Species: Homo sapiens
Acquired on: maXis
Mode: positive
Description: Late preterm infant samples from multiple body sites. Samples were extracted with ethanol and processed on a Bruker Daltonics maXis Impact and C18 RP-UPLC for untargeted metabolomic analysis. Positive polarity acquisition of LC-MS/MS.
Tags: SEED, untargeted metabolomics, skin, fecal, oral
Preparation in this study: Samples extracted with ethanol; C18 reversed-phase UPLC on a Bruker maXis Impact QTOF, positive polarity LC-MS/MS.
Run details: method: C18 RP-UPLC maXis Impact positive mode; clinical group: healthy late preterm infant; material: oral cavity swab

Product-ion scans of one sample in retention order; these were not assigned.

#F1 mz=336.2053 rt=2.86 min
m/z 72.085, int 44; 105.039, int 10; 110.076, int 4; 120.086, int 48; 121.090, int 4; 143.124, int 100; 144.126, int 9; 149.065, int 16; 150.069, int 8; 151.070, int 5; 166.093, int 17; 171.121, int 5; 197.019, int 3; 207.113, int 4; 215.030, int 5.

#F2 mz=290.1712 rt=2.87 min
m/z 73.033, int 14; 81.048, int 5; 88.043, int 78; 91.057, int 6; 98.100, int 42; 99.104, int 5; 101.062, int 6; 105.037, int 14; 109.071, int 5; 116.112, int 8; 121.106, int 8; 123.096, int 5; 126.097, int 12; 144.107, int 40; 145.110, int 8; 151.081, int 6; 175.094, int 17; 179.010, int 5; 188.099, int 9; 195.114, int 9; 197.018, int 5; 215.036, int 12; 218.097, int 5; 237.119, int 6; 244.164, int 100; 245.167, int 16; 246.118, int 7; 247.091, int 5.

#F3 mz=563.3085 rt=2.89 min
m/z 86.100, int 3; 104.058, int 6; 127.092, int 9; 161.099, int 18; 173.136, int 66; 174.138, int 7; 175.097, int 32; 176.101, int 3; 201.132, int 100; 202.135, int 10; 203.093, int 31; 204.096, int 4; 227.149, int 5; 251.135, int 4; 254.159, int 5; 272.171, int 85; 273.176, int 15; 274.133, int 6; 283.164, int 3; 292.145, int 9; 298.189, int 3; 307.128, int 3; 323.160, int 4; 337.118, int 27; 338.120, int 3; 343.212, int 5; 363.183, int 3; 403.218, int 8; 474.260, int 4.

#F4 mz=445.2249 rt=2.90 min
m/z 85.033, int 3; 86.100, int 7; 105.073, int 4; 111.049, int 11; 119.091, int 4; 123.084, int 3; 133.071, int 5; 145.107, int 7; 147.085, int 10; 159.087, int 11; 159.123, int 8; 161.102, int 4; 163.084, int 4; 173.141, int 7; 175.084, int 10; 187.120, int 11; 189.097, int 8; 193.094, int 28; 194.097, int 4; 199.120, int 13; 199.189, int 12; 201.135, int 5; 205.131, int 4; 211.121, int 4; 217.132, int 9; 219.144, int 9; 227.185, int 7; 229.134, int 11; 233.086, int 12; 247.142, int 27; 248.146, int 5; 265.154, int 100; 266.156, int 15.

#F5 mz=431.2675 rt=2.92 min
m/z 69.074, int 4; 86.100, int 100; 87.102, int 5; 105.037, int 4; 123.049, int 13; 132.107, int 61; 133.111, int 5; 139.045, int 10; 141.072, int 10; 147.050, int 8; 151.045, int 81; 157.140, int 12; 159.083, int 93; 160.087, int 5; 163.047, int 4; 165.063, int 7; 173.066, int 4; 181.056, int 6; 183.120, int 16; 187.080, int 33; 193.058, int 4; 201.132, int 59; 202.135, int 9; 203.148, int 39; 204.153, int 5; 207.074, int 6; 229.086, int 4; 229.128, int 89; 230.131, int 9; 233.084, int 5; 254.160, int 9; 285.086, int 4; 300.169, int 14; 303.099, int 66; 304.103, int 4; 318.178, int 9.

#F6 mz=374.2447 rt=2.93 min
m/z 84.048, int 18; 86.100, int 63; 87.106, int 3; 102.060, int 20; 129.072, int 25; 132.108, int 15; 149.066, int 15; 152.114, int 4; 170.125, int 24; 197.137, int 59; 198.136, int 5; 215.148, int 100; 216.153, int 6; 225.131, int 4; 243.144, int 5; 245.195, int 5.

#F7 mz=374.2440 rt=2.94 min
m/z 84.048, int 14; 86.101, int 95; 87.105, int 4; 102.059, int 37; 105.038, int 7; 123.049, int 5; 129.072, int 27; 132.109, int 18; 149.067, int 20; 152.115, int 4; 165.063, int 7; 169.140, int 5; 170.124, int 16; 177.064, int 4; 193.140, int 10; 197.138, int 67; 198.142, int 4; 211.153, int 15; 215.029, int 3; 215.148, int 100; 216.151, int 10; 243.148, int 5; 245.195, int 4.

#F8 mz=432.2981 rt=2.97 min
m/z 87.048, int 8; 89.064, int 83; 90.067, int 5; 107.074, int 3; 133.092, int 100; 134.094, int 8; 177.120, int 33; 221.147, int 4; 231.062, int 3; 249.074, int 4; 371.244, int 4; 415.270, int 13.

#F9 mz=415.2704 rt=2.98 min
m/z 87.048, int 4; 89.064, int 100; 102.096, int 8; 105.039, int 4; 115.043, int 6; 123.122, int 11; 133.092, int 75; 142.128, int 4; 145.056, int 27; 149.064, int 5; 159.072, int 6; 176.102, int 3; 177.120, int 17; 202.117, int 88; 203.118, int 9; 213.053, int 6; 216.133, int 19; 228.134, int 8; 231.064, int 6; 233.093, int 4; 239.076, int 3; 239.103, int 3; 239.133, int 13; 241.113, int 4; 247.029, int 3; 247.109, int 4; 249.075, int 11; 259.096, int 3; 413.227, int 7.

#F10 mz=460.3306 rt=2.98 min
m/z 89.064, int 12; 133.092, int 21; 136.083, int 7; 149.064, int 4; 177.119, int 9; 210.124, int 6; 213.053, int 9; 221.148, int 4; 229.087, int 20; 231.064, int 34; 232.069, int 3; 247.096, int 39; 248.098, int 3; 249.074, int 51; 250.079, int 6; 267.089, int 3; 283.163, int 6; 287.092, int 33; 288.097, int 5; 305.103, int 100; 306.111, int 9; 323.110, int 3; 332.202, int 4; 334.108, int 3; 342.116, int 5; 376.228, int 3; 396.166, int 10; 397.173, int 3; 414.178, int 7; 415.271, int 7; 440.193, int 30; 441.198, int 7; 442.208, int 16; 443.213, int 4; 458.204, int 44; 460.334, int 4.

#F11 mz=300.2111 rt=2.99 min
m/z 81.072, int 8; 84.086, int 19; 95.053, int 9; 95.090, int 8; 97.069, int 7; 99.049, int 25; 102.096, int 77; 105.039, int 22; 115.044, int 11; 123.122, int 46; 128.112, int 6; 130.056, int 7; 137.066, int 8; 145.056, int 40; 149.066, int 7; 159.073, int 20; 163.033, int 6; 179.009, int 6; 193.045, int 9; 193.145, int 8; 195.048, int 11; 197.017, int 6; 202.117, int 70; 203.121, int 11; 213.051, int 33; 215.029, int 7; 216.131, int 25; 221.125, int 6; 231.063, int 100; 232.069, int 6; 238.190, int 11; 249.075, int 62; 249.169, int 6; 250.083, int 7; 256.200, int 27; 267.181, int 7.

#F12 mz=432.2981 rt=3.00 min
m/z 70.069, int 14; 86.100, int 8; 89.065, int 8; 133.092, int 10; 150.064, int 4; 157.140, int 16; 231.064, int 3; 247.122, int 100; 248.125, int 14; 249.074, int 4; 249.117, int 5.

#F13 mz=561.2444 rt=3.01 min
m/z 86.100, int 6; 143.124, int 3; 171.120, int 3; 213.052, int 11; 231.064, int 44; 237.097, int 4; 249.075, int 94; 250.078, int 7; 262.082, int 4; 279.109, int 5; 296.135, int 7; 305.107, int 4; 337.118, int 14; 338.122, int 3; 387.149, int 100; 388.151, int 15; 389.156, int 4; 405.157, int 5.

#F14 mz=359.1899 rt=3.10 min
m/z 95.054, int 5; 95.091, int 4; 105.038, int 83; 106.041, int 5; 135.086, int 4; 137.064, int 3; 146.067, int 4; 149.066, int 6; 151.082, int 4; 161.068, int 7; 161.105, int 4; 163.083, int 100; 164.086, int 10; 181.059, int 7; 187.124, int 3; 189.102, int 3; 197.057, int 4; 199.074, int 11; 215.069, int 9; 216.068, int 3; 217.085, int 49; 223.098, int 3; 233.081, int 22; 234.085, int 3; 235.095, int 61; 236.098, int 5; 285.077, int 4; 357.202, int 5.

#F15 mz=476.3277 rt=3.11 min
m/z 87.048, int 6; 89.065, int 90; 90.069, int 5; 107.075, int 4; 131.076, int 3; 133.092, int 100; 134.096, int 11; 177.120, int 37; 216.134, int 9; 221.146, int 5; 233.086, int 3; 265.153, int 5; 267.167, int 4; 459.300, int 17; 460.303, int 4.

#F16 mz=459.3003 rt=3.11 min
m/z 89.064, int 100; 90.069, int 6; 133.092, int 90; 134.094, int 7; 177.120, int 23; 227.138, int 4; 233.087, int 10; 247.100, int 4; 249.125, int 18; 251.134, int 4; 253.116, int 7; 253.147, int 5; 261.122, int 5; 320.112, int 4; 456.246, int 4.

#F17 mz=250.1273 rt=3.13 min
m/z 91.059, int 14; 115.060, int 26; 116.067, int 25; 128.069, int 48; 129.075, int 74; 130.081, int 17; 131.056, int 15; 131.091, int 46; 141.076, int 61; 142.083, int 43; 143.091, int 14; 144.063, int 58; 145.072, int 37; 146.078, int 21; 157.072, int 70; 158.079, int 32; 159.088, int 100; 160.092, int 17; 161.067, int 29; 161.103, int 27; 169.078, int 18; 170.081, int 56; 171.087, int 33; 172.059, int 18; 173.067, int 30; 174.074, int 21; 175.083, int 21; 187.084, int 47; 189.063, int 34; 189.099, int 22; 191.077, int 15; 201.064, int 14; 203.080, int 51; 204.087, int 60; 205.093, int 15; 216.087, int 16.

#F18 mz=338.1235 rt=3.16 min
m/z 105.038, int 36; 107.094, int 19; 109.104, int 22; 121.033, int 18; 122.103, int 19; 137.100, int 17; 148.097, int 17; 149.067, int 21; 149.101, int 20; 150.065, int 22; 161.069, int 21; 165.060, int 28; 165.099, int 18; 167.080, int 33; 171.094, int 20; 177.147, int 26; 191.089, int 31; 191.126, int 20; 197.023, int 25; 215.034, int 21; 215.118, int 17; 217.081, int 21; 231.071, int 19; 233.081, int 18; 277.203, int 51; 285.077, int 23; 292.205, int 27; 319.166, int 20; 321.186, int 20; 323.214, int 96; 336.201, int 24; 338.124, int 100.

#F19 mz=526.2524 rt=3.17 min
m/z 123.050, int 4; 149.066, int 6; 151.044, int 7; 159.099, int 28; 165.097, int 3; 181.058, int 8; 219.112, int 19; 220.116, int 4; 255.100, int 4; 265.116, int 7; 265.153, int 7; 267.169, int 44; 268.173, int 7; 279.128, int 3; 281.148, int 100; 282.152, int 15; 283.164, int 18; 291.132, int 4; 299.128, int 4; 337.119, int 4; 351.150, int 6.

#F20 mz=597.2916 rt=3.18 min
m/z 123.048, int 4; 139.042, int 3; 159.098, int 29; 160.102, int 4; 225.112, int 5; 249.124, int 12; 251.138, int 4; 260.150, int 5; 267.167, int 5; 281.148, int 100; 282.149, int 12; 283.163, int 22; 284.142, int 3; 284.168, int 5; 293.151, int 5; 299.091, int 4; 337.121, int 47; 338.123, int 11; 351.149, int 8; 351.194, int 5; 353.173, int 9; 353.206, int 7; 354.173, int 3; 365.155, int 5; 368.177, int 4; 370.200, int 3; 407.073, int 4; 475.132, int 3.

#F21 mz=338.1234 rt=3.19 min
m/z 105.037, int 57; 110.078, int 34; 125.102, int 30; 147.086, int 43; 151.080, int 35; 152.076, int 24; 187.086, int 28; 215.031, int 37; 231.067, int 27; 235.099, int 27; 261.110, int 31; 277.204, int 43; 319.171, int 35; 320.208, int 38; 323.208, int 64; 338.123, int 100.

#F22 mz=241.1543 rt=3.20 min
m/z 82.056, int 7; 96.073, int 3; 105.039, int 15; 107.091, int 3; 119.092, int 6; 123.088, int 4; 125.113, int 100; 126.116, int 9; 137.107, int 3; 151.123, int 3; 163.084, int 4; 215.032, int 5; 239.186, int 88.

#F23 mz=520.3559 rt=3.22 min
m/z 87.048, int 6; 89.064, int 94; 90.067, int 4; 107.074, int 4; 131.076, int 5; 133.092, int 100; 134.095, int 9; 177.121, int 45; 178.124, int 3; 221.149, int 8; 265.157, int 4; 291.135, int 3; 337.119, int 13; 459.302, int 3; 503.328, int 18; 504.333, int 5.

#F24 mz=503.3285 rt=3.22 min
m/z 87.049, int 11; 89.064, int 100; 90.068, int 5; 131.076, int 5; 133.092, int 84; 134.101, int 4; 163.044, int 5; 163.083, int 4; 177.025, int 7; 177.121, int 29; 178.124, int 4; 183.112, int 4; 207.110, int 5; 211.141, int 6; 233.087, int 9; 243.131, int 5; 247.107, int 6; 251.137, int 4; 261.122, int 13; 265.116, int 15; 265.152, int 25; 267.167, int 8; 277.081, int 4; 283.166, int 5; 291.131, int 13; 295.170, int 6; 323.157, int 8; 329.083, int 6; 500.219, int 4.

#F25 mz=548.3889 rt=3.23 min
m/z 181.059, int 5; 233.090, int 13; 247.104, int 3; 265.115, int 5; 265.155, int 6; 293.150, int 3; 305.149, int 5; 307.165, int 11; 321.150, int 4; 323.161, int 11; 337.119, int 100; 338.124, int 20; 365.156, int 5.

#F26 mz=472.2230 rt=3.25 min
m/z 105.039, int 5; 128.111, int 5; 149.067, int 3; 158.084, int 3; 171.101, int 4; 197.120, int 4; 211.142, int 7; 225.117, int 3; 229.084, int 6; 231.099, int 3; 233.089, int 9; 242.115, int 3; 246.182, int 4; 247.096, int 14; 247.121, int 10; 251.139, int 12; 252.138, int 3; 261.120, int 5; 265.153, int 8; 275.092, int 18; 283.170, int 4; 285.076, int 3; 293.102, int 10; 390.244, int 5; 405.245, int 3; 408.256, int 6; 426.218, int 4; 454.212, int 49; 455.215, int 10; 456.208, int 5; 469.215, int 11; 469.254, int 8; 469.305, int 5; 470.207, int 3; 470.268, int 5; 472.224, int 100.

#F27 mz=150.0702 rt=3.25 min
m/z 77.043, int 20; 95.054, int 37; 105.041, int 100; 106.044, int 7.

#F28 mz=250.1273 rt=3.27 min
m/z 115.060, int 20; 116.066, int 19; 128.068, int 39; 129.075, int 91; 130.083, int 16; 131.092, int 39; 141.076, int 58; 142.084, int 37; 143.091, int 16; 144.063, int 50; 145.071, int 42; 146.079, int 17; 155.067, int 15; 156.064, int 14; 157.072, int 53; 158.080, int 32; 159.088, int 100; 160.092, int 17; 161.067, int 23; 161.103, int 17; 169.079, int 17; 170.080, int 43; 171.051, int 14; 171.088, int 32; 172.059, int 13; 173.068, int 21; 174.075, int 18; 175.085, int 23; 187.085, int 47; 189.063, int 21; 189.099, int 19; 199.085, int 14; 203.079, int 42; 204.086, int 49; 205.093, int 22; 231.113, int 19.

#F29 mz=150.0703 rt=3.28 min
m/z 77.042, int 26; 91.057, int 4; 95.054, int 35; 96.056, int 6; 105.040, int 100; 106.046, int 6.

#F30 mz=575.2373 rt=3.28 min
m/z 86.100, int 3; 130.056, int 2; 147.084, int 8; 149.067, int 2; 167.078, int 4; 173.137, int 2; 181.057, int 4; 199.191, int 10; 200.194, int 2; 227.187, int 8; 231.109, int 3; 233.091, int 5; 248.137, int 12; 249.124, int 19; 250.127, int 7; 251.130, int 4; 261.122, int 7; 265.157, int 2; 307.162, int 2; 329.199, int 2; 337.119, int 19; 338.124, int 3; 347.213, int 3; 363.144, int 3; 365.153, int 16; 366.157, int 4; 417.177, int 1; 440.187, int 2; 443.187, int 2; 477.169, int 2; 495.175, int 6; 496.177, int 3; 560.209, int 2; 572.346, int 2; 573.384, int 2; 575.237, int 100.

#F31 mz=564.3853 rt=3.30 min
m/z 87.049, int 6; 89.065, int 63; 90.068, int 3; 131.077, int 4; 133.093, int 100; 134.097, int 8; 175.105, int 5; 177.121, int 43; 178.125, int 4; 221.148, int 12; 249.123, int 5; 265.176, int 4; 323.162, int 4; 337.122, int 12; 365.152, int 5; 503.329, int 4; 547.358, int 20; 548.360, int 6; 564.380, int 4.

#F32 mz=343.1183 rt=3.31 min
m/z 86.101, int 4; 105.039, int 89; 106.042, int 6; 123.051, int 4; 140.054, int 13; 153.063, int 9; 163.083, int 74; 164.087, int 8; 171.074, int 6; 181.058, int 100; 182.061, int 10; 185.173, int 3; 244.166, int 3; 267.169, int 3; 341.213, int 7.

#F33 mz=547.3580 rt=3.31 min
m/z 87.050, int 4; 89.064, int 60; 90.068, int 3; 131.076, int 3; 133.093, int 70; 134.095, int 3; 167.077, int 3; 177.119, int 23; 181.056, int 5; 221.146, int 4; 233.090, int 16; 249.123, int 8; 261.122, int 4; 263.097, int 4; 265.153, int 7; 267.168, int 7; 283.163, int 8; 285.143, int 34; 286.144, int 5; 291.135, int 4; 293.148, int 4; 301.112, int 3; 305.149, int 4; 307.130, int 3; 307.166, int 14; 319.121, int 11; 337.121, int 100; 338.126, int 22; 339.125, int 5; 545.295, int 3.

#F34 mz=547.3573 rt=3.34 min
m/z 89.065, int 17; 133.092, int 13; 151.049, int 5; 167.080, int 6; 181.055, int 7; 203.080, int 5; 227.179, int 8; 233.089, int 20; 245.081, int 13; 249.126, int 4; 261.119, int 5; 263.092, int 23; 265.155, int 8; 267.089, int 6; 267.126, int 5; 267.169, int 85; 268.176, int 7; 283.163, int 5; 285.144, int 17; 291.130, int 7; 301.110, int 38; 301.146, int 7; 303.101, int 5; 303.134, int 6; 305.150, int 11; 307.130, int 12; 307.166, int 38; 319.121, int 100; 320.123, int 17; 321.123, int 7; 337.078, int 5; 337.120, int 95; 338.124, int 21; 342.144, int 5; 343.133, int 5; 545.291, int 22.

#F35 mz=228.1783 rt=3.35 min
m/z 67.057, int 8; 71.054, int 17; 79.060, int 19; 81.074, int 16; 85.069, int 19; 91.059, int 16; 93.074, int 22; 95.055, int 15; 95.090, int 39; 97.070, int 38; 99.048, int 13; 99.085, int 14; 105.038, int 24; 105.074, int 30; 107.090, int 32; 109.070, int 19; 109.106, int 100; 110.109, int 8; 111.084, int 9; 119.093, int 17; 121.107, int 26; 123.086, int 61; 123.122, int 9; 131.091, int 20; 133.108, int 46; 134.111, int 8; 135.087, int 11; 137.102, int 13; 145.112, int 9; 149.066, int 18; 149.138, int 24; 151.119, int 69; 152.122, int 11; 169.130, int 16; 173.140, int 13; 209.163, int 10.

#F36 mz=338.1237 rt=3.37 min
m/z 86.102, int 72; 87.106, int 7; 93.074, int 8; 95.055, int 14; 95.091, int 10; 105.040, int 17; 120.087, int 92; 121.075, int 12; 123.086, int 8; 137.067, int 11; 143.125, int 100; 144.130, int 12; 149.045, int 7; 149.068, int 9; 149.102, int 9; 157.111, int 9; 160.084, int 9; 163.083, int 10; 166.094, int 21; 171.122, int 8; 181.057, int 15; 191.099, int 8; 209.132, int 8; 211.103, int 8; 215.034, int 19; 261.115, int 7; 320.208, int 15; 336.177, int 9; 336.226, int 8; 338.126, int 30.

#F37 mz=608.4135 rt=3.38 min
m/z 87.049, int 4; 89.065, int 53; 131.077, int 5; 133.093, int 100; 134.095, int 5; 175.105, int 4; 177.121, int 45; 178.125, int 4; 221.149, int 12; 265.176, int 4; 267.170, int 79; 268.173, int 10; 337.119, int 4; 365.155, int 13; 366.157, int 4; 547.359, int 3; 591.386, int 22; 592.387, int 6; 608.414, int 8.

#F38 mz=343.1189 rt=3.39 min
m/z 95.053, int 3; 105.039, int 100; 106.043, int 9; 123.086, int 3; 135.090, int 3; 137.068, int 4; 140.053, int 7; 149.031, int 5; 149.065, int 4; 153.063, int 5; 163.084, int 91; 164.086, int 9; 171.074, int 5; 181.058, int 80; 182.060, int 4; 223.051, int 4; 299.110, int 4; 341.218, int 4.

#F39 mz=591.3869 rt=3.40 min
m/z 86.100, int 4; 87.048, int 9; 89.065, int 68; 131.075, int 4; 133.092, int 100; 134.097, int 7; 149.068, int 3; 167.078, int 3; 175.108, int 4; 177.121, int 41; 178.123, int 4; 181.059, int 4; 221.150, int 5; 227.178, int 4; 229.087, int 4; 247.099, int 5; 267.170, int 25; 275.101, int 12; 281.150, int 5; 285.120, int 4; 299.100, int 3; 301.145, int 8; 303.128, int 4; 317.076, int 4; 321.179, int 5; 337.118, int 8; 343.161, int 5; 345.140, int 4; 346.136, int 5; 347.156, int 4; 349.186, int 4; 351.164, int 4; 351.194, int 10; 589.329, int 5; 591.388, int 4.

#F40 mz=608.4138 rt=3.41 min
m/z 89.064, int 21; 133.092, int 33; 177.121, int 12; 267.170, int 100; 268.173, int 13; 365.155, int 13; 366.158, int 3; 591.386, int 7.
